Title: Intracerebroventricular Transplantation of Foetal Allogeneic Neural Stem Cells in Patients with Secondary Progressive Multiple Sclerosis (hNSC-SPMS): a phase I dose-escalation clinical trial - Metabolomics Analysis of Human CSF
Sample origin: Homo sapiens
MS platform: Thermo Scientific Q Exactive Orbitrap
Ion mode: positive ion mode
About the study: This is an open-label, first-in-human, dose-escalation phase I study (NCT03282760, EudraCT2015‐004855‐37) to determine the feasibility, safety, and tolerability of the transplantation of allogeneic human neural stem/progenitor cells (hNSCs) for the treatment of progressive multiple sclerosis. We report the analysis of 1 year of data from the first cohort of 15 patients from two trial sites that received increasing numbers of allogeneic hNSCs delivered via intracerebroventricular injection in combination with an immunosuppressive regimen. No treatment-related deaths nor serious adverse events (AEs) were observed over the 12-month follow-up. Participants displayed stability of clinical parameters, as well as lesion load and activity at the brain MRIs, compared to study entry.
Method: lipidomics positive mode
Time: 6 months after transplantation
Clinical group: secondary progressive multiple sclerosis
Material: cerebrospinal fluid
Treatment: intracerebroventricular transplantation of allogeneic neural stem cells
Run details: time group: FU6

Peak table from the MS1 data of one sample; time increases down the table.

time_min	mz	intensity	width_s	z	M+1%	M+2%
0.32	157.084	3.2e5	11	-	-	-
0.32	340.072	3.1e5	5	-	-	-
0.32	262.899	3.0e5	12	-	-	-
0.32	176.041	2.9e5	7	-	-	-
0.32	438.971	2.9e5	12	-	-	-
0.34	490.963	8.9e6	7	1	11	32
0.34	408.960	8.2e6	12	1	10	30
0.34	572.966	5.5e6	7	1	14	29
0.34	654.969	3.5e6	6	1	16	30
0.34	736.972	2.3e6	5	1	17	32
0.34	712.928	1.6e6	6	1	20	67
0.34	818.975	1.5e6	5	1	17	27
0.34	284.993	1.3e6	6	-	-	-
0.34	794.930	1.1e6	6	-	-	-
0.34	531.003	9.7e5	5	-	-	-
0.34	572.883	9.6e5	6	-	-	-
0.34	796.928	7.0e5	6	-	-	-
0.34	424.934	6.8e5	7	-	-	-
0.34	876.933	6.7e5	9	-	-	-
0.34	925.022	6.5e5	5	-	-	-
0.34	506.937	6.5e5	6	-	-	-
0.34	900.978	6.4e5	5	-	-	-
0.34	463.015	6.3e5	7	-	-	-
0.34	736.888	6.0e5	5	-	-	-
0.34	545.018	5.9e5	7	-	-	-
0.34	548.838	5.5e5	7	-	-	-
0.34	613.006	5.1e5	4	-	-	-
0.34	878.931	4.8e5	9	-	-	-
0.34	519.053	4.7e5	9	-	-	-
0.34	550.836	4.7e5	12	-	-	-
0.34	468.833	4.7e5	7	-	-	-
0.34	342.905	4.5e5	9	-	-	-
0.34	426.905	4.5e5	9	-	-	-
0.34	630.841	4.4e5	11	-	-	-
0.34	588.940	4.3e5	6	-	-	-
0.34	632.839	4.0e5	11	-	-	-
0.34	627.022	3.8e5	4	-	-	-
0.34	712.844	3.7e5	5	-	-	-
0.34	714.842	3.7e5	6	-	-	-
0.34	738.887	3.5e5	5	-	-	-
0.34	818.892	3.5e5	5	-	-	-
0.34	484.890	3.2e5	11	-	-	-
0.34	506.958	3.2e5	10	-	-	-
0.34	900.895	3.2e5	5	-	-	-
0.34	690.797	3.1e5	10	-	-	-
0.34	794.848	3.1e5	5	-	-	-
0.34	508.935	3.1e5	5	-	-	-
0.34	564.896	2.9e5	10	-	-	-
0.34	608.794	2.9e5	10	-	-	-
0.34	344.902	2.9e5	12	-	-	-
0.36	268.998	8.8e7	7	1	6	1
0.36	186.995	3.2e7	9	1	5	1
0.36	433.004	2.6e7	7	1	11	2
0.36	515.008	2.0e7	6	1	14	3
0.36	351.001	1.0e7	7	1	9	1
0.36	597.010	9.3e6	6	1	16	4
0.36	226.988	5.8e6	7	1	4	-
0.36	284.972	5.2e6	7	1	7	7
0.36	679.013	4.9e6	6	1	21	-
0.36	538.969	3.1e6	7	1	14	-
0.36	761.016	2.6e6	6	1	21	-
0.36	620.972	2.1e6	7	1	16	-
0.36	448.978	1.9e6	6	1	14	-
0.36	313.024	1.7e6	7	1	10	-
0.36	596.927	1.7e6	6	-	-	-
0.36	202.969	1.6e6	7	-	-	-
0.36	530.981	1.4e6	6	-	-	-
0.36	350.918	1.4e6	7	-	-	-
0.36	843.019	1.3e6	5	1	25	-
0.36	678.930	1.3e6	5	-	-	-
0.36	390.994	1.3e6	7	-	-	-
0.36	702.974	1.3e6	7	1	23	-
0.36	490.880	1.1e6	6	-	-	-
0.36	559.034	1.1e6	7	-	-	-
0.36	784.977	1.0e6	7	1	14	-
0.36	366.975	9.7e5	6	-	-	-
0.36	448.953	9.0e5	7	-	-	-
0.36	559.131	8.7e5	21	1	51	34
0.36	760.934	8.6e5	5	-	-	-
0.36	477.031	8.3e5	7	-	-	-
0.36	366.950	8.2e5	9	-	-	-
0.36	492.877	7.3e5	6	-	-	-
0.36	424.908	7.2e5	7	-	-	-
0.36	654.886	6.9e5	6	-	-	-
0.36	146.019	6.8e5	9	-	-	-
0.36	472.997	6.7e5	6	-	-	-
0.36	574.880	6.5e5	6	-	-	-
0.36	308.991	6.2e5	7	-	-	-
0.36	641.037	6.0e5	7	-	-	-
0.36	612.984	5.7e5	6	-	-	-
0.36	434.918	5.3e5	6	-	-	-
0.36	598.925	5.0e5	6	-	-	-
0.36	270.912	4.8e5	7	-	-	-
0.36	326.874	4.8e5	9	-	-	-
0.36	656.883	4.7e5	6	-	-	-
0.36	842.936	4.7e5	5	-	-	-
0.36	352.915	4.6e5	6	-	-	-
0.36	242.962	4.5e5	7	-	-	-
0.36	410.874	4.3e5	12	-	-	-
0.36	1007.025	4.0e5	5	-	-	-
